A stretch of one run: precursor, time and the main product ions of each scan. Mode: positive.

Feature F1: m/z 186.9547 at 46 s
mass Height
84.074 300
97.971 1000
100.932 363
113.962 337
114.970 921
119.974 416
128.957 342
130.970 342
136.948 311
141.988 389
145.932 400
145.958 584
159.967 921
163.938 684
175.950 305
181.949 437
184.960 332
186.956 447

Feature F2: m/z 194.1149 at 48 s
mass Height
87.027 242
101.095 62
105.071 236
117.067 478
136.044 348
163.036 267
169.979 323
170.955 298
173.075 230
177.147 211
181.989 261
194.118 1000

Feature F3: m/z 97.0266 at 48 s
mass Height
87.005 1000

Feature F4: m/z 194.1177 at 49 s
mass Height
136.048 468
151.102 333
152.974 444
153.048 349
154.078 381
163.201 341
167.976 310
168.110 508
169.951 357
173.067 333
176.977 1000
194.116 937

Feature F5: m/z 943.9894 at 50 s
mass Height
196.073 824
267.160 757
302.913 838
306.887 703
360.961 811
545.156 608
558.004 635
558.896 1000
583.942 838
661.412 608
661.943 892
752.486 608
759.039 811
774.069 608
780.942 635
804.764 554
856.016 622
892.111 635

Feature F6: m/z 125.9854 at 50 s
mass Height
84.959 1000
99.005 491
99.077 582
102.028 655
110.068 345
115.004 509

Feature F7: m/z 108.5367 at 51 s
mass Height
84.083 381
89.510 496
90.942 252
98.510 1000

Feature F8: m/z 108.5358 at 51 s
mass Height
83.585 592
87.001 381
89.505 333
92.540 143
97.029 462
97.508 442
98.510 1000

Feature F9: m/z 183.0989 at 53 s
mass Height
84.957 205
85.063 198
97.967 1000
113.964 338
131.977 270
137.040 242
141.957 607
143.965 218
155.069 191
156.137 215
157.148 229
159.968 819
160.967 444
161.047 188
162.005 239
165.055 222
177.977 263
183.099 839

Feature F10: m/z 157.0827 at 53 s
mass Height
111.080 228
112.096 232
116.978 260
118.926 24
138.022 191
139.016 219
139.077 134
142.077 272
143.015 260
157.081 1000

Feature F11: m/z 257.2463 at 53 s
mass Height
83.084 410
87.103 530
95.079 209
114.088 306
122.099 321
125.095 276
158.952 396
179.105 299
194.008 45
197.046 254
213.970 351
215.205 261
216.040 440
234.057 328
239.087 284
239.148 448
241.120 336
257.249 1000

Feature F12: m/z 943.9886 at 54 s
mass Height
371.181 149
381.112 139
413.138 149
433.025 199
475.011 114
653.832 146
663.766 103
664.452 174
672.439 242
724.874 100
752.034 171
771.500 196
786.458 192
788.131 125
801.424 199
893.044 153
901.398 110
943.989 1000

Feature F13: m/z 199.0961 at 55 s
mass Height
111.120 735
130.968 1000
137.054 632
140.042 750
148.094 250
153.092 779
159.976 676
175.900 221
175.990 706
176.013 588
176.973 912
177.973 515
179.054 735
182.083 823
184.111 897

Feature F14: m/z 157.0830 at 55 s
mass Height
99.045 146
112.081 222
137.019 180
139.075 226
139.962 172
140.108 209
141.058 205
141.096 239
147.053 255
154.041 356
154.110 205
155.054 167
157.081 1000

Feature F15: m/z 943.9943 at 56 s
mass Height
238.985 514
284.934 1000
330.887 663
427.943 514
432.479 554
468.934 500
483.147 487
546.916 527
625.244 595
646.927 635
647.003 554
674.911 676
730.032 595
736.912 838
736.955 487
833.949 473
922.015 514
941.011 500

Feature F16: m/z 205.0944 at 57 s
mass Height
136.952 281
141.091 223
144.077 228
144.997 214
146.058 597
146.957 340
170.051 87
177.015 306
180.015 262
186.958 286
187.098 257
188.068 1000
188.840 121
189.076 320
189.105 286
195.061 286
196.982 160
205.092 558

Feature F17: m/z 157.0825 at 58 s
mass Height
89.013 237
93.068 309
95.083 193
95.120 174
97.989 242
111.080 203
112.092 386
124.971 295
137.026 256
139.072 309
139.967 179
141.100 101
143.057 285
147.051 227
147.983 164
157.081 1000

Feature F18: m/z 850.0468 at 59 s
mass Height
223.100 532
232.911 548
288.937 363
303.972 500
320.921 387
342.916 379
354.988 460
380.064 460
412.911 371
516.975 605
523.954 427
564.360 419
564.838 452
595.479 460
628.962 371
673.991 573
808.000 1000
809.977 395

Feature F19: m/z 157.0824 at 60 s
mass Height
83.087 314
89.058 262
95.091 188
97.066 162
101.075 203
111.078 151
112.090 221
114.092 81
121.027 159
126.040 221
134.009 247
137.856 192
139.079 107
146.043 277
157.082 1000

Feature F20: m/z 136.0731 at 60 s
mass Height
94.026 254
106.031 416
124.052 370
136.073 1000

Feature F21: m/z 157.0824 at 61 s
mass Height
97.987 261
99.082 198
101.948 230
110.071 206
110.971 241
112.081 245
112.967 307
113.054 113
114.981 284
137.025 284
138.059 179
138.836 191
139.960 179
140.075 280
141.093 70
146.043 230
155.047 206
157.082 1000

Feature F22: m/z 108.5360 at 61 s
mass Height
89.518 212
98.013 39
98.513 1000
105.016 218

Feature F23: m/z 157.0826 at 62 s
mass Height
84.074 48
95.089 119
102.095 103
111.078 86
112.014 68
112.084 286
112.098 185
117.959 112
124.046 160
128.014 108
131.971 94
136.030 101
137.019 99
138.047 110
139.957 123
147.053 141
155.042 171
157.083 1000

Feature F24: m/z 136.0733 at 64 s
mass Height
89.058 151
116.002 142
116.948 94
122.039 164
124.038 121
126.042 137
133.976 137
136.073 1000

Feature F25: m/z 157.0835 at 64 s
mass Height
96.882 284
112.088 188
113.060 231
115.964 179
121.027 214
125.013 170
127.971 179
137.022 275
139.070 210
139.962 258
141.093 258
146.021 258
148.998 275
157.083 1000

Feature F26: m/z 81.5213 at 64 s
mass Height
79.018 1000

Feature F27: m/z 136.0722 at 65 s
mass Height
95.013 140
98.017 135
117.086 159
120.088 128
124.046 181
134.041 157
136.072 1000

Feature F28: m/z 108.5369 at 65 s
mass Height
82.092 129
87.003 339
97.515 468
97.946 32
98.510 1000
99.472 70

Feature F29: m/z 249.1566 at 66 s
mass Height
120.042 197
136.072 1000
137.094 598
138.073 459
154.080 443
157.053 533
167.096 139
171.033 426
188.903 295
221.041 647
228.053 484

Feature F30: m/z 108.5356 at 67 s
mass Height
87.005 193
97.512 368
98.510 1000
98.813 56
99.528 371

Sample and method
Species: Homo sapiens
Acquired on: maXis
Preparation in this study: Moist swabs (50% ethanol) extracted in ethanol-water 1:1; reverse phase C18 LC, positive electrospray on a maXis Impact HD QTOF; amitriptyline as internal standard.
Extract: ethanol-water (1:1)
Material: skin swab, middle finger
Method: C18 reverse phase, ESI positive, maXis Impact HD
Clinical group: healthy
Data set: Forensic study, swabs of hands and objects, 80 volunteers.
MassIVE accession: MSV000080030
